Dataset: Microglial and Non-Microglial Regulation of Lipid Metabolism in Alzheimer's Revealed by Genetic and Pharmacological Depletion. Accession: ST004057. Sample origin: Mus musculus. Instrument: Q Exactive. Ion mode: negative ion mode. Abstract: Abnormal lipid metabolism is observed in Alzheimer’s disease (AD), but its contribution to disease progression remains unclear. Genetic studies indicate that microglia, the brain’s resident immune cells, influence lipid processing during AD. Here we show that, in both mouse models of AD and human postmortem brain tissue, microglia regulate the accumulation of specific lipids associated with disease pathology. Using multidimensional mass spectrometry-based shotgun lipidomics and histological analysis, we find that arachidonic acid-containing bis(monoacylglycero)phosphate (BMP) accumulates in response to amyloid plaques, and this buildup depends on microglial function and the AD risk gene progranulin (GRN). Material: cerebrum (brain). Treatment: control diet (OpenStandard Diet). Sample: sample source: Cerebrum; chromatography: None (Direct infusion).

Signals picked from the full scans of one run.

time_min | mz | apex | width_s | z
1.66 | 720.953 | 1.9e4 | 4 | -
1.66 | 552.973 | 1.7e4 | 9 | -
1.66 | 938.930 | 1.6e4 | 5 | -
1.67 | 764.521 | 2.5e4 | 14 | -
1.67 | 679.407 | 2.2e4 | 5 | -
1.67 | 863.608 | 2.0e4 | 3 | -
1.67 | 673.552 | 1.6e4 | 4 | -
1.67 | 683.935 | 2.1e4 | 5 | -
1.67 | 779.401 | 1.6e4 | 5 | -
1.68 | 579.258 | 2.3e4 | 13 | -
1.69 | 628.369 | 2.4e4 | 4 | -
1.69 | 585.237 | 1.9e4 | 26 | -
1.69 | 570.952 | 1.6e4 | 5 | -
1.70 | 620.959 | 2.0e4 | 12 | -
1.70 | 958.421 | 1.7e4 | 5 | -
1.70 | 597.238 | 1.7e4 | 7 | -
1.71 | 581.292 | 4.7e4 | 15 | -
1.71 | 748.984 | 2.1e4 | 4 | -
1.71 | 761.993 | 1.9e4 | 4 | -
1.71 | 739.001 | 1.8e4 | 7 | -
1.71 | 599.253 | 1.8e4 | 4 | -
1.71 | 792.543 | 1.6e4 | 6 | -
1.72 | 860.893 | 2.5e4 | 3 | -
1.72 | 601.406 | 2.3e4 | 22 | -
1.72 | 967.921 | 2.2e4 | 6 | -
1.72 | 557.242 | 1.5e4 | 13 | -
1.73 | 791.936 | 6.4e4 | 13 | -
1.76 | 751.436 | 2.2e4 | 4 | -
1.76 | 740.382 | 1.9e4 | 6 | -
1.76 | 744.951 | 1.9e4 | 34 | -
1.76 | 845.644 | 1.8e4 | 6 | -
1.77 | 551.246 | 2.2e4 | 27 | -
1.77 | 736.484 | 1.7e4 | 4 | -
1.77 | 753.365 | 1.7e4 | 9 | -
1.77 | 720.953 | 1.6e4 | 8 | -
1.78 | 761.491 | 2.2e4 | 7 | -
1.78 | 823.578 | 2.0e4 | 7 | -
1.78 | 905.618 | 1.8e4 | 20 | -
1.78 | 592.404 | 1.7e4 | 63 | -
1.78 | 607.223 | 1.7e4 | 15 | -
1.78 | 778.573 | 1.6e4 | 4 | -
1.78 | 581.964 | 1.5e4 | 7 | 3
1.78 | 836.576 | 1.5e4 | 7 | -
1.79 | 565.437 | 8.9e5 | 21 | 1
1.79 | 597.427 | 1.4e5 | 42 | -
1.79 | 577.261 | 7.7e4 | 21 | -
1.79 | 621.287 | 6.0e4 | 21 | -
1.79 | 665.313 | 3.8e4 | 25 | -
1.79 | 625.318 | 3.2e4 | 5 | -
1.79 | 619.915 | 3.1e4 | 8 | -
1.79 | 582.435 | 2.9e4 | 46 | -
1.79 | 669.345 | 2.2e4 | 24 | -
1.79 | 600.427 | 2.0e4 | 27 | -
1.79 | 863.562 | 1.9e4 | 51 | -
1.79 | 818.433 | 1.9e4 | 7 | -
1.79 | 705.432 | 1.8e4 | 7 | -
1.79 | 749.529 | 1.7e4 | 13 | -
1.79 | 586.494 | 1.7e4 | 2 | -
1.79 | 908.425 | 1.6e4 | 7 | -
1.79 | 724.483 | 1.6e4 | 5 | -
1.79 | 785.550 | 1.5e4 | 4 | -
1.80 | 701.943 | 2.6e4 | 3 | -
1.80 | 709.340 | 2.6e4 | 11 | -
1.80 | 659.449 | 2.4e4 | 8 | -
1.80 | 575.281 | 1.8e4 | 32 | -
1.80 | 730.951 | 1.5e4 | 3 | -
1.81 | 761.992 | 1.5e4 | 5 | -
1.81 | 583.288 | 1.5e4 | 9 | -
1.84 | 599.423 | 4.2e4 | 52 | -
1.84 | 683.324 | 1.7e4 | 40 | -
1.85 | 924.925 | 3.3e4 | 8 | -
1.85 | 592.450 | 2.0e4 | 12 | -
1.85 | 748.484 | 1.9e4 | 4 | -
1.85 | 841.532 | 1.8e4 | 8 | -
1.85 | 580.279 | 1.7e4 | 7 | -
1.85 | 569.242 | 1.6e4 | 16 | -
1.86 | 661.904 | 1.8e4 | 8 | -
1.87 | 865.562 | 1.9e4 | 41 | -
1.87 | 739.001 | 1.9e4 | 3 | -
1.90 | 968.941 | 4.4e4 | 107 | -
1.94 | 749.993 | 2.2e4 | 18 | -
1.94 | 622.290 | 2.0e4 | 18 | -
1.94 | 599.253 | 1.5e4 | 7 | -
1.96 | 623.283 | 2.0e4 | 21 | -
1.96 | 845.563 | 1.7e4 | 10 | -
1.96 | 625.406 | 1.5e4 | 7 | -
1.96 | 786.928 | 1.5e4 | 9 | -
1.97 | 791.936 | 3.9e4 | 5 | -
1.99 | 792.436 | 1.5e4 | 4 | -
2.00 | 720.857 | 1.7e4 | 88 | -
2.00 | 651.947 | 1.7e4 | 4 | -
2.02 | 750.498 | 2.3e4 | 41 | -
2.02 | 605.227 | 2.0e4 | 6 | -
2.03 | 581.432 | 6.7e4 | 55 | -
2.03 | 607.223 | 1.6e4 | 32 | -
2.03 | 820.560 | 1.6e4 | 6 | -
2.03 | 778.573 | 1.6e4 | 7 | -
2.04 | 791.935 | 3.3e4 | 5 | -
2.04 | 708.944 | 1.9e4 | 4 | -
2.07 | 886.604 | 1.9e4 | 21 | -
